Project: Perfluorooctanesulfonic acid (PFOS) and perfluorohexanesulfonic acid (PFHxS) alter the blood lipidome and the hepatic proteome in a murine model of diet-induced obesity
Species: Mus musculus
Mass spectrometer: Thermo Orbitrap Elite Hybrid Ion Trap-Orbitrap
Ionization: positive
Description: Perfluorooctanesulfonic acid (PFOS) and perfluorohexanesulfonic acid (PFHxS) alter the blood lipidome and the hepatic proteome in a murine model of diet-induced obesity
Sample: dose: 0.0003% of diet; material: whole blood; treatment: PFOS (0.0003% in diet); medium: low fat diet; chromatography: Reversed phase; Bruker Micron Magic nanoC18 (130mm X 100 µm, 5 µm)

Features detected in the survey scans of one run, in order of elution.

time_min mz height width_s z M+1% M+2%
38.34 732.964 1.1e3 23 - - -
38.34 469.341 1.0e3 22 - - -
38.34 786.655 9.1e2 15 - - -
38.34 640.070 7.6e2 25 - - -
38.37 711.281 1.0e4 7 1 36 -
38.37 706.326 4.9e3 7 - - -
38.37 577.124 3.8e3 106 - - -
38.37 702.438 2.2e3 63 - - -
38.37 367.085 2.2e3 27 - - -
38.37 680.926 1.9e3 57 - - -
38.37 669.173 1.1e3 20 - - -
38.37 499.128 8.9e2 52 - - -
38.40 689.299 3.3e3 7 - - -
38.40 398.077 2.2e3 104 - - -
38.40 780.550 1.9e3 204 - - -
38.40 399.075 1.8e3 105 - - -
38.40 475.073 1.6e3 89 - - -
38.40 746.966 1.3e3 42 - - -
38.40 413.267 1.2e3 60 - - -
38.40 476.039 1.0e3 207 - - -
38.40 383.331 1.0e3 45 - - -
38.40 835.602 9.2e2 92 - - -
38.40 355.460 7.9e2 17 - - -
38.43 563.088 8.8e3 165 1 39 -
38.43 385.274 5.0e3 14 - - -
38.43 658.411 2.7e3 36 2 66 -
38.43 474.076 2.5e3 76 - - -
38.43 526.291 2.5e3 25 - - -
38.43 768.477 1.5e3 67 - - -
38.43 614.887 1.4e3 34 - - -
38.43 354.337 1.2e3 60 - - -
38.43 548.274 1.0e3 15 - - -
38.49 724.450 2.4e3 53 2 81 -
38.49 491.084 2.0e3 21 - - -
38.49 636.398 1.7e3 77 2 86 -
38.49 592.372 1.2e3 63 - - -
38.49 462.298 1.1e3 22 - - -
38.49 655.380 9.1e2 29 - - -
38.57 502.292 4.2e3 25 1 31 -
38.57 680.424 2.6e3 66 - - -
